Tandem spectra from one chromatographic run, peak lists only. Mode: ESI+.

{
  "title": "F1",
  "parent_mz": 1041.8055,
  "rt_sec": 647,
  "peaks": [[195.0358,999],[1041.7964,798],[847.6840,101],[883.7703,81],[116.9685,42],[981.7451,41],[1023.9838,35],[907.7587,34],[846.6958,24],[981.7991,21],[617.5491,19],[879.7960,17],[983.8441,16],[742.6465,11]]
}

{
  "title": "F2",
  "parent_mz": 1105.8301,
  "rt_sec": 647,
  "peaks": [[195.0359,999],[1105.8292,935],[911.7898,176],[116.9679,60],[910.7919,37],[879.8121,12],[194.8944,11],[895.7610,10],[184.0780,10],[134.9783,10]]
}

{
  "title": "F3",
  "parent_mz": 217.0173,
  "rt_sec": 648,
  "peaks": [[217.0194,999],[158.0152,108],[98.9761,107],[175.9753,21],[98.9878,19],[174.9722,16],[130.9091,12],[176.0257,11],[153.0727,10],[111.0482,8],[55.0597,5],[158.0950,5]]
}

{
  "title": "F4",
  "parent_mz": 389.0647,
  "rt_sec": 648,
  "peaks": [[195.0365,999],[116.9686,284],[371.0540,167],[389.0645,55],[134.9788,48],[152.9890,22],[329.0074,12]]
}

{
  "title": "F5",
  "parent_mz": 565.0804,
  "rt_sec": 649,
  "peaks": [[371.0550,999],[195.0368,247],[329.0069,142],[565.0816,85],[310.9966,51],[353.0441,33],[268.9510,33],[116.9682,32],[295.0022,17]]
}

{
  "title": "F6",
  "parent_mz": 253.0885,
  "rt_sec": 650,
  "peaks": [[195.0368,999],[116.9689,769],[59.0632,463],[253.0902,106],[134.9777,60],[114.9520,33],[152.9872,30],[88.9375,24],[193.0030,21]]
}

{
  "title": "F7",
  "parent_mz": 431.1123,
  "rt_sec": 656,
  "peaks": [[237.0836,999],[195.0359,800],[116.9681,195],[431.1131,61],[134.9780,38],[152.9886,12]]
}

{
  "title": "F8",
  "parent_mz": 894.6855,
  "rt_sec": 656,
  "peaks": [[621.5710,999],[595.5552,840],[578.5201,806],[594.5518,798],[620.5668,787],[579.5242,781],[593.5433,570],[894.6841,493],[592.5356,345],[607.5545,316],[606.5505,271],[577.5178,250],[619.5630,224],[591.5321,92]]
}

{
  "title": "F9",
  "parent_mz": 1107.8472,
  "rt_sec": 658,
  "peaks": [[1107.8472,999],[195.0359,988],[116.9678,51],[871.7667,37],[259.0660,13]]
}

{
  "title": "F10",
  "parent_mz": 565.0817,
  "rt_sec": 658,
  "peaks": [[371.0537,999],[195.0358,271],[329.0066,136],[565.0797,91],[310.9973,59],[353.0439,36],[116.9686,31],[268.9470,28],[295.0020,14],[252.9534,11]]
}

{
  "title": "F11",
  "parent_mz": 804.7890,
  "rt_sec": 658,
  "peaks": [[533.5238,999],[689.6401,523],[507.5095,343],[559.5416,187],[505.4959,134],[531.5130,118],[561.5571,102],[787.7496,80],[787.6195,21],[535.5518,21],[265.2577,21],[184.0715,17],[517.4893,17],[619.5614,15]]
}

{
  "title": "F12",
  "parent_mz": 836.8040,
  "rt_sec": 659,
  "peaks": [[563.5358,999],[537.5205,739],[577.5164,236],[836.7972,219],[819.7746,151],[565.5529,130],[551.5001,74],[591.5674,63],[549.4861,39],[535.5082,17],[579.5202,14],[578.5192,11]]
}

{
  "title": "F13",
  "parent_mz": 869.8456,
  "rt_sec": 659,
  "peaks": [[581.5389,999],[582.5423,776],[580.5356,534],[579.5319,111],[563.5364,18],[537.5174,11],[595.5566,11]]
}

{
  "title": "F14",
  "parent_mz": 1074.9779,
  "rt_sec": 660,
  "peaks": [[549.4868,999],[801.6955,929],[547.4706,821],[775.6769,463],[575.5062,440],[880.7424,325],[577.5254,280],[803.7086,256],[573.4882,254],[551.5002,242],[545.4625,222],[521.4564,215],[603.5319,187],[519.4449,173]]
}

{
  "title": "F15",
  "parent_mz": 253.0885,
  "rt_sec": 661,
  "peaks": [[195.0361,999],[116.9687,768],[59.0630,460],[253.0889,105],[134.9790,63],[114.9518,29],[88.9369,28],[152.9888,25],[193.0026,16]]
}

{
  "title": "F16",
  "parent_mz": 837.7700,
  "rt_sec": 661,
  "peaks": [[564.5398,999],[538.5255,659],[563.5366,480],[537.5212,345],[820.7762,238],[578.5198,174],[566.5560,148],[577.5172,73],[565.5513,71],[592.5685,69],[552.5060,46],[550.4882,37],[591.5692,27],[549.4862,25]]
}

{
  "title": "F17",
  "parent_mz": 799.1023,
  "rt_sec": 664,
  "peaks": [[411.0464,999],[217.0182,569],[605.0709,341],[799.1041,157],[587.0619,42],[393.0356,32]]
}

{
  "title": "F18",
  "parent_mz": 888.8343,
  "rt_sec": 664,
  "peaks": [[589.5532,999],[591.5684,809],[888.8287,607],[871.8071,251],[617.5853,217],[603.5320,131],[601.5171,128],[573.4855,54],[615.5678,48],[587.5366,29],[561.5214,27],[563.5397,19],[575.5034,16],[629.5507,12]]
}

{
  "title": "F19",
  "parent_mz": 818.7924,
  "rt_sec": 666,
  "peaks": [[818.7859,999],[547.4704,869],[547.5392,697],[760.5818,613],[521.5273,371],[519.5115,211],[184.0726,194],[573.4826,170],[545.5279,164],[521.4553,157],[633.5770,151],[573.5608,105],[519.4409,101],[575.5052,98]]
}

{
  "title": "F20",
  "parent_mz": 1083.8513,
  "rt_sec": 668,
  "peaks": [[1083.8403,999],[195.0360,918],[116.9675,49],[937.8352,20],[938.8404,15],[873.7050,13],[911.8118,13],[196.0377,11]]
}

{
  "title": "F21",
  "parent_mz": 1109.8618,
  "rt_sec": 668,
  "peaks": [[195.0360,999],[1109.8632,659],[116.9684,48],[873.7070,20]]
}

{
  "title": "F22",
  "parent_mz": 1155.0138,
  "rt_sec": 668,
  "peaks": [[1155.0166,999],[855.7386,360],[603.5316,226],[601.5156,220],[575.5010,170],[883.7695,139],[1137.9891,96],[857.7551,69],[573.4858,59],[881.7521,50],[577.5142,23],[599.4989,17],[854.7209,10],[1059.7570,8]]
}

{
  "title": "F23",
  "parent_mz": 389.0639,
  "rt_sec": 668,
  "peaks": [[195.0366,999],[116.9687,293],[371.0556,163],[389.0647,59],[134.9792,46],[152.9897,17],[329.0110,13]]
}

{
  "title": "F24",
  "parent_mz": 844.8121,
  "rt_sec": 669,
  "peaks": [[184.0737,999],[573.4871,771],[844.8017,453],[547.5434,449],[547.4681,351],[573.5579,229],[827.7159,141],[659.5925,126],[545.5286,97],[599.5057,72],[549.5605,66],[571.5471,61],[571.4698,39],[545.4533,39]]
}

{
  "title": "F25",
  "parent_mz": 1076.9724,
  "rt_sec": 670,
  "peaks": [[1076.9688,999],[549.4826,332],[803.7101,155],[551.5027,141],[882.7568,121],[547.4726,116],[577.5153,89],[575.5036,58],[521.4532,55],[523.4692,54],[1059.9338,42],[831.7464,35],[195.0365,29],[1058.9165,27]]
}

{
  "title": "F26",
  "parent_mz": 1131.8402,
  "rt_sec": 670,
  "peaks": [[937.8143,999],[1131.8413,386],[577.5099,269],[858.7495,252],[576.5017,247],[831.7288,171],[578.5152,168],[857.7529,167],[575.4979,147],[832.7388,145],[603.5249,122],[860.7675,117],[1114.9805,114],[604.5311,112]]
}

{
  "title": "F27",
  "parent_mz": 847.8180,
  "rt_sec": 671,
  "peaks": [[576.5051,999],[548.4720,449],[575.5004,410],[574.4902,354],[550.4897,290],[547.4685,211],[549.4831,175],[573.4822,156],[830.7253,121],[662.6146,110],[602.5212,101],[591.5699,53],[565.5567,39],[601.5197,36]]
}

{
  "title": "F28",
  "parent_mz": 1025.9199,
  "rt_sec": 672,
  "peaks": [[1025.9121,999],[195.0354,127],[59.0630,47],[989.8519,21],[831.6677,13],[116.9684,8],[789.6176,6],[1022.6495,5]]
}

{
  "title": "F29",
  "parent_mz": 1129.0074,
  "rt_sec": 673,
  "peaks": [[1129.0038,999],[855.7397,318],[575.5018,266],[829.7240,173],[577.5169,149],[601.5161,128],[573.4855,128],[857.7523,104],[603.5328,100],[1111.9792,72],[549.4857,39],[831.7415,35],[547.4697,28],[599.5018,27]]
}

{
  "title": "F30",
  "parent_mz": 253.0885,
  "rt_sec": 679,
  "peaks": [[195.0364,999],[116.9685,808],[59.0631,454],[253.0894,104],[134.9789,66],[152.9894,34],[114.9532,33],[88.9377,28],[193.0051,14]]
}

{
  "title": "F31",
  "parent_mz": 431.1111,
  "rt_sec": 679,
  "peaks": [[237.0828,999],[195.0359,711],[116.9679,172],[431.1098,82],[134.9774,30],[152.9868,14]]
}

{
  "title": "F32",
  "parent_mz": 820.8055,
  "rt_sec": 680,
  "peaks": [[549.4848,999],[820.7975,959],[547.5389,667],[549.5574,518],[547.4717,331],[575.4997,312],[521.5244,266],[521.4539,217],[523.4688,95],[561.5597,79],[575.5715,67],[563.5725,61],[577.5110,53],[762.5830,52]]
}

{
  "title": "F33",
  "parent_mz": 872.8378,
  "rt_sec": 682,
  "peaks": [[575.5024,999],[184.0737,970],[601.5173,903],[573.4867,883],[575.5723,547],[573.5580,366],[855.7404,351],[599.5016,271],[687.6268,156],[577.5148,80],[601.5830,56],[837.7303,36]]
}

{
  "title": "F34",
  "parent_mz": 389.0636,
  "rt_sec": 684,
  "peaks": [[195.0369,999],[116.9687,282],[371.0543,189],[389.0658,54],[134.9784,42],[152.9892,20],[329.0075,17]]
}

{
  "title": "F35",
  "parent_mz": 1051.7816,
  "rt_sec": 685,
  "peaks": [[195.0362,999],[966.8482,269],[993.8829,107],[908.7657,94],[991.8829,94],[879.7488,84],[991.8113,77],[857.7168,63],[116.9688,61],[881.7794,60],[1007.8447,43],[1033.9084,35],[908.6990,33],[857.7346,31]]
}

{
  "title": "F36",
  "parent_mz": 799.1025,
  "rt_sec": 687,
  "peaks": [[411.0456,999],[217.0175,621],[605.0729,363],[799.0977,209],[587.0585,47],[393.0356,31]]
}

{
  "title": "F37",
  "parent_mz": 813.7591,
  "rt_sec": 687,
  "peaks": [[813.7599,999],[184.0734,576],[795.6909,58],[633.6403,25],[795.6549,20],[811.1035,19],[628.5242,15],[264.2683,13],[811.1682,13],[124.9999,13],[207.9981,13],[811.0591,13],[753.5699,12],[606.5538,12]]
}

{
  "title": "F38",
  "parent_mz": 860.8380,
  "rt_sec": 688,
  "peaks": [[860.8386,999],[561.5593,966],[589.5900,537],[563.5735,189],[587.5719,139],[533.5271,101],[843.8073,80],[575.5774,31],[675.6268,26],[519.5137,19],[517.4980,19],[265.2523,16],[575.5022,13],[559.5429,12]]
}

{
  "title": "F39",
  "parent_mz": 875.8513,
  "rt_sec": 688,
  "peaks": [[576.5054,999],[575.5011,533],[604.5366,428],[602.5206,408],[578.5209,326],[690.6434,240],[603.5302,221],[577.5153,184],[601.5167,172],[858.7577,131],[59.0628,26],[576.5746,26],[689.6453,20],[872.9660,17]]
}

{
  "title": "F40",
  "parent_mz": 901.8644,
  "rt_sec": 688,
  "peaks": [[602.5214,999],[601.5165,539],[604.5359,491],[603.5328,252],[884.7769,189],[184.0732,53],[59.0629,46],[866.7671,27],[619.6008,22],[600.5110,16],[576.4948,15],[339.2874,14],[645.6201,14]]
}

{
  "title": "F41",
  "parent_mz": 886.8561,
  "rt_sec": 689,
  "peaks": [[886.8533,999],[589.5892,578],[587.5750,457],[869.8326,102],[615.6061,59],[184.0732,58],[589.5175,31],[601.5167,29],[559.5464,24],[587.4980,17],[561.5565,16],[613.5800,14],[265.2556,13],[851.7065,10]]
}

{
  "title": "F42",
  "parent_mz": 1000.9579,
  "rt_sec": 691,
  "peaks": [[701.6403,999],[703.6553,537],[601.5161,428],[603.5291,244],[983.8918,99],[729.6698,79],[687.6284,78],[575.4996,70],[617.5500,60],[673.6082,58],[629.5475,57],[100.1124,38],[727.6606,38],[982.9863,37]]
}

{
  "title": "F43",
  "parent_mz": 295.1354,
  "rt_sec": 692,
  "peaks": [[237.0831,999],[195.0359,991],[116.9682,586],[134.9793,69],[295.1332,36],[196.0377,32],[152.9886,23],[59.0625,17],[114.9509,17],[177.0254,13],[88.9375,12]]
}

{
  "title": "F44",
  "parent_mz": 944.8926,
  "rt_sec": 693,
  "peaks": [[645.6174,999],[944.8913,951],[647.6320,559],[673.6479,240],[927.8681,228],[671.6296,205],[575.5013,115],[603.5328,79],[601.5162,45],[617.5884,45],[619.5968,24],[643.6050,22],[59.0628,19],[886.7303,12]]
}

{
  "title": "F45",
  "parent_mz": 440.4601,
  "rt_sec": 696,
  "peaks": [[440.4551,999],[352.3577,356],[423.4286,296],[369.3850,51],[423.3095,23],[72.0813,21],[366.3620,11],[353.2820,11],[246.2458,10],[380.1049,9],[366.3822,8],[133.0847,7],[100.1107,7]]
}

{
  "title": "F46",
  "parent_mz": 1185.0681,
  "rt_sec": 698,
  "peaks": [[1185.0618,999],[885.7851,239],[603.5332,235],[605.5472,66],[911.8016,64],[1168.0347,59],[601.5173,55],[883.7752,52],[631.5635,37],[577.5142,34],[575.5016,26],[629.5489,23],[857.7543,20],[887.7943,14]]
}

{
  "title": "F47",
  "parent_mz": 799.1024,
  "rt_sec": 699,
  "peaks": [[411.0461,999],[217.0179,628],[605.0717,292],[799.1014,148],[587.0625,35],[393.0378,35],[781.0931,17]]
}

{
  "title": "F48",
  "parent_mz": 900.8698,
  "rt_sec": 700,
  "peaks": [[601.5162,999],[603.5311,503],[883.7704,154],[184.0724,51],[602.5215,19],[339.2884,17],[263.2383,17],[599.5068,16],[265.2546,15],[600.5118,14],[603.5989,14]]
}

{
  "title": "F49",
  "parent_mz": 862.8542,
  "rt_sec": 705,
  "peaks": [[862.8546,999],[591.6059,689],[563.5743,333],[589.5903,310],[533.5276,185],[519.5100,55],[547.5421,49],[575.5746,47],[577.5884,43],[561.5579,40],[535.5438,34],[563.5024,28],[845.8254,25],[605.6202,23]]
}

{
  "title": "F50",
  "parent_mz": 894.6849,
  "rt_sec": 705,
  "peaks": [[894.6874,999],[621.6164,175],[835.6135,99],[711.6239,65],[593.5839,37],[877.8551,26],[565.5516,23],[689.6409,16],[551.4988,13],[579.5295,10],[146.9823,8],[537.5196,7],[649.6462,7],[607.5568,6]]
}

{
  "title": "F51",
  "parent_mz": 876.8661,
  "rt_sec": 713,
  "peaks": [[577.5172,999],[603.5325,609],[605.6211,304],[577.5869,93],[533.5277,90],[576.5060,88],[575.5005,71],[589.5910,54],[547.5434,51],[591.6072,51],[605.5407,47],[603.6035,43],[579.5261,41],[561.5590,41]]
}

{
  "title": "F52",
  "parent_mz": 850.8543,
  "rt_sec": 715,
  "peaks": [[577.5174,999],[551.5004,456],[579.5262,94],[576.5038,94],[577.5860,81],[550.4898,71],[578.5213,65],[563.5756,51],[591.6074,51],[549.4850,48],[535.5442,34],[575.5005,24],[605.5403,22],[521.5259,21]]
}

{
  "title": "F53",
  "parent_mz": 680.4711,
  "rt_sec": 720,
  "peaks": [[663.4514,999],[607.3891,354],[551.3252,269],[495.2687,216],[680.4728,137],[439.2059,56],[292.0925,14],[619.2054,12],[512.2512,11]]
}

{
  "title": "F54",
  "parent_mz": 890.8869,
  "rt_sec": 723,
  "peaks": [[890.8833,999],[619.6340,385],[591.6037,305],[561.5574,150],[547.5411,140],[617.6212,134],[603.6038,78],[575.5711,73],[605.6213,67],[533.5272,62],[591.5301,46],[563.5721,43],[589.5881,37],[873.8630,30]]
}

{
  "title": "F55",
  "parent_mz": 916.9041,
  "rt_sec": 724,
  "peaks": [[916.8942,999],[617.6198,440],[645.6503,345],[561.5580,140],[59.0623,110],[617.5452,98],[589.5862,89],[575.5729,80],[573.5565,67],[631.6348,57],[899.8660,51],[603.5335,50],[858.6868,41],[533.5262,35]]
}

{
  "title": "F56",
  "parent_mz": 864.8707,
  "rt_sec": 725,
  "peaks": [[864.8638,999],[591.6055,520],[535.5432,262],[577.5907,226],[605.6210,144],[521.5266,118],[549.5594,110],[782.5621,89],[563.5718,84],[565.5152,65],[591.5332,64],[619.6357,60],[577.5184,58],[507.5150,23]]
}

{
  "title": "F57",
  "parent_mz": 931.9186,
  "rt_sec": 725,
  "peaks": [[873.7103,999],[632.5668,651],[631.5629,332],[604.5364,319],[59.0631,268],[603.5352,220],[184.0730,98],[100.1124,91],[872.7102,73],[849.6824,49],[914.7965,44],[844.6829,42],[634.5717,38],[602.5119,33]]
}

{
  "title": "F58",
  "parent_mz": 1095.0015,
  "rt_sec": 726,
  "peaks": [[1094.9996,999],[797.7329,251],[599.5005,131],[1077.9712,111],[799.7469,38],[795.7164,36],[900.7399,20],[823.7536,14],[571.4705,8],[601.5170,7],[573.4859,7]]
}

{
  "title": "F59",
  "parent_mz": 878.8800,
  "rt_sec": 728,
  "peaks": [[579.5250,999],[605.5389,942],[578.5185,778],[878.8830,664],[577.5159,499],[604.5344,412],[605.6205,339],[591.6038,275],[549.5565,246],[535.5431,173],[603.5308,116],[563.5753,115],[619.6364,94],[577.5859,67]]
}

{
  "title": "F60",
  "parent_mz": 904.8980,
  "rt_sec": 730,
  "peaks": [[605.5428,999],[604.5344,567],[603.5306,411],[561.5597,231],[605.6194,195],[633.6546,163],[575.5751,146],[617.6222,107],[631.6372,79],[589.5890,71],[547.5446,70],[577.5153,67],[887.7927,64],[631.5623,56]]
}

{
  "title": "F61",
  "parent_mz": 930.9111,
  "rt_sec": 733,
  "peaks": [[872.7040,999],[631.5633,817],[603.5334,504],[631.6365,401],[659.6640,313],[589.5906,230],[575.5734,221],[587.5719,184],[645.6511,99],[184.0719,99],[603.6051,94],[913.8868,92],[100.1129,87],[561.5570,75]]
}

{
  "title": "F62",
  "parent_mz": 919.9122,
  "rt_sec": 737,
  "peaks": [[919.9139,999],[832.5858,166],[59.0628,165],[837.6765,115],[576.5792,70],[620.5687,67],[620.6384,62],[590.5927,61],[575.5768,49],[632.6398,46],[646.6563,45],[619.5617,37],[564.5800,30],[561.5582,30]]
}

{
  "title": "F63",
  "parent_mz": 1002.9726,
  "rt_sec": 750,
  "peaks": [[1002.9698,999],[675.6619,850],[619.5995,804],[647.6300,212],[985.9474,169],[715.6561,166],[673.6459,75],[591.5689,66],[687.6272,45],[701.6765,27],[703.6938,23],[659.5992,23],[743.6882,16],[661.6130,12]]
}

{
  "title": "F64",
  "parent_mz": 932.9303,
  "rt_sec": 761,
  "peaks": [[932.9255,999],[589.5888,347],[575.5732,164],[561.5574,122],[633.6508,110],[633.5790,69],[661.6892,66],[603.6030,55],[874.7137,43],[617.6166,30],[915.9076,29],[547.5407,28],[605.5433,27],[647.6644,27]]
}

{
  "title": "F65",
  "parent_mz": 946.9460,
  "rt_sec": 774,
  "peaks": [[946.9502,999],[603.6060,282],[589.5908,250],[575.5757,244],[617.6233,93],[647.6672,92],[561.5583,89],[929.9221,47],[675.6985,44],[547.5464,34],[631.6341,31],[591.6113,23],[619.6403,23],[59.0631,19]]
}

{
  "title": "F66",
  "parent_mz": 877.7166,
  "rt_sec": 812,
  "peaks": [[578.5204,999],[877.7123,927],[604.5360,593],[577.5165,523],[603.5320,260],[692.6528,57],[576.5062,50],[860.7737,44],[606.5477,35],[605.5414,29],[575.5018,27],[580.5363,20],[579.5269,16],[623.5026,16]]
}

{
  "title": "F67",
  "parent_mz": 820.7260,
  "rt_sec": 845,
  "peaks": [[820.7330,999],[549.4852,456],[547.4709,240],[575.5008,131],[521.4547,102],[762.5894,63],[635.5828,54],[523.4725,45],[609.0425,38],[743.6163,24],[577.5178,23],[239.0010,21],[393.0370,19],[803.6968,19]]
}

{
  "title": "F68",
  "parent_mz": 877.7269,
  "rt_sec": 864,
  "peaks": [[877.7208,999],[578.5197,848],[604.5355,519],[577.5178,446],[603.5330,230],[692.6511,74],[576.5040,46],[860.7737,45],[606.5499,30],[575.5003,26],[605.5457,23],[579.5278,17],[580.5272,15],[690.6447,15]]
}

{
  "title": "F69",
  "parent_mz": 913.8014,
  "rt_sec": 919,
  "peaks": [[913.7952,999],[826.5674,68],[59.0631,54],[853.5695,20],[853.5194,11],[850.4792,10],[566.2202,8],[543.3260,8],[719.5556,6],[544.3177,6]]
}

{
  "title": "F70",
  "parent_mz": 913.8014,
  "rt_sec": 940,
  "peaks": [[913.7928,999],[826.5680,71],[59.0634,55],[853.4994,19],[719.5378,18],[853.5699,17],[850.4719,15],[544.3113,14],[719.4691,10],[543.3132,8],[809.8491,6]]
}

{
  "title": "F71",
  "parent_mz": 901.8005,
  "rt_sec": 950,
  "peaks": [[901.7928,999],[602.5206,233],[601.5159,116],[604.5345,112],[603.5305,54],[184.0721,25],[716.6605,23],[884.7651,21],[884.7927,5]]
}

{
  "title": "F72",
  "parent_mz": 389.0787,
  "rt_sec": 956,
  "peaks": [[195.0359,999],[116.9682,296],[371.0528,205],[134.9784,44],[152.9887,19],[329.0067,15],[263.0175,11]]
}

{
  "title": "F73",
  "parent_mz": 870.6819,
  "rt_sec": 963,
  "peaks": [[870.6924,999],[184.0731,101],[685.6085,70],[573.4822,26],[599.4967,15],[810.6149,13],[853.7259,12],[812.6263,8],[785.5826,7],[575.5033,7]]
}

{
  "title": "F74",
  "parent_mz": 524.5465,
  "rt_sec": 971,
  "peaks": [[524.5501,999],[507.5210,145],[436.4512,119],[450.4673,34],[330.3350,9],[339.2949,8],[453.4661,8],[507.4161,7],[522.8683,7],[195.0371,6]]
}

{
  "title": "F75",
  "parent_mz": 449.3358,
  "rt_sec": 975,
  "peaks": [[449.3384,999],[59.0629,975],[195.0349,276],[368.3365,111],[255.0959,104],[361.0333,103],[238.9979,97],[217.0196,87],[367.1194,80],[196.0409,79],[293.0136,78],[197.0433,76],[254.0909,74],[364.8937,70]]
}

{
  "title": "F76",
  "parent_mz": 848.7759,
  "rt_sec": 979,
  "peaks": [[848.7664,999],[575.5022,355],[549.4835,257],[577.5168,245],[663.6180,140],[551.4990,57],[603.5306,38],[662.6140,16],[265.2501,13],[548.4731,12],[782.5637,11],[313.2732,9],[661.5979,8],[550.4872,8]]
}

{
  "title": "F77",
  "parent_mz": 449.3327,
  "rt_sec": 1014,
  "peaks": [[449.3382,999],[59.0627,760],[195.0355,222],[361.0291,78],[272.9758,62],[388.9929,62],[238.9995,57],[368.3410,56],[116.9679,53],[197.0426,49],[293.0074,45],[405.0294,44],[345.0049,43],[232.9829,42]]
}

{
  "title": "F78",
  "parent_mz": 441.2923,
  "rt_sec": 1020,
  "peaks": [[441.2961,999],[383.3083,91],[381.0113,79],[380.9543,75],[217.0189,71],[353.3624,37],[321.2097,37],[359.2377,36],[59.0623,35],[320.9583,31],[422.9483,27],[260.9587,25],[298.9514,23],[314.9859,21]]
}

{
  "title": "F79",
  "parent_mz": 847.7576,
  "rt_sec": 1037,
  "peaks": [[662.6138,999],[847.7524,692],[576.5037,189],[661.6087,94],[575.5040,87],[548.4742,76],[789.6218,65],[574.4921,53],[550.4901,46],[547.4715,27],[184.0730,27],[573.4861,26],[549.4809,23],[830.7299,21]]
}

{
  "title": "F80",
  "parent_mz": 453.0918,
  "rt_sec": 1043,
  "peaks": [[259.0644,999],[453.0932,277],[217.0172,275]]
}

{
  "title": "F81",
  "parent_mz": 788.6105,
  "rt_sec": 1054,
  "peaks": [[788.6094,999],[603.5330,170],[184.0733,158]]
}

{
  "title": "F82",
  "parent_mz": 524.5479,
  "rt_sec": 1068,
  "peaks": [[524.5501,999],[436.4508,200],[507.5267,170],[453.4725,40],[339.2905,28],[450.4746,17],[184.0743,12],[507.4973,12],[442.2882,9],[435.4740,9],[398.0323,9],[155.0123,8],[112.1148,8],[453.5083,7]]
}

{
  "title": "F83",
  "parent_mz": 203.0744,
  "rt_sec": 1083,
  "peaks": [[82.9987,999],[101.0086,894],[143.0556,643],[143.0184,352],[167.0818,231],[185.0916,158],[161.0659,124],[125.0706,111],[155.0822,110],[111.0039,97],[119.0205,85],[173.1059,85],[95.0594,75],[96.0710,71]]
}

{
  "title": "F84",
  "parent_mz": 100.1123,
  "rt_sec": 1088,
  "peaks": [[55.0575,999],[83.0870,725],[100.1138,606],[53.0410,34]]
}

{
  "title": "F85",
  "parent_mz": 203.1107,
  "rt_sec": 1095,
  "peaks": [[82.9993,999],[101.0090,982],[143.0550,724],[143.0188,368],[203.1070,337],[167.0816,183],[185.0912,168],[125.0711,129],[111.0039,121],[155.0832,118],[96.0686,93],[161.0650,90],[95.0601,73],[119.0208,55]]
}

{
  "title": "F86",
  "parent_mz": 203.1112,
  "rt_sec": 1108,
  "peaks": [[101.0089,999],[82.9988,919],[143.0547,625],[143.0196,352],[203.1116,206],[167.0829,142],[111.0033,139],[185.0983,124],[125.0727,116],[161.0669,106],[119.0203,82],[83.9979,72],[161.0345,66],[95.0621,63]]
}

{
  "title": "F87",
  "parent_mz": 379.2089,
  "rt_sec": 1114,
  "peaks": [[214.9533,999],[258.9615,433],[256.9639,298],[257.0002,145],[196.9422,124],[154.9329,118],[319.0025,80],[172.9430,67],[257.9662,66],[275.0083,64],[149.0236,54],[276.9704,49],[232.9649,48],[216.9481,42]]
}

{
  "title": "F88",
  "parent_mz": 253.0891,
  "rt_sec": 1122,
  "peaks": [[195.0356,999],[116.9679,686],[59.0625,414],[253.0881,95],[134.9794,50],[152.9894,29],[88.9373,28],[114.9519,28],[236.1684,13]]
}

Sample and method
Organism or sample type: Mus musculus
Strain: BKS (C57BLKS/J)
Treatment: control diet
Method: QTOF positive mode
Material: sciatic nerve
Time: 36 weeks of age
Genotype: db/+ heterozygote
Project: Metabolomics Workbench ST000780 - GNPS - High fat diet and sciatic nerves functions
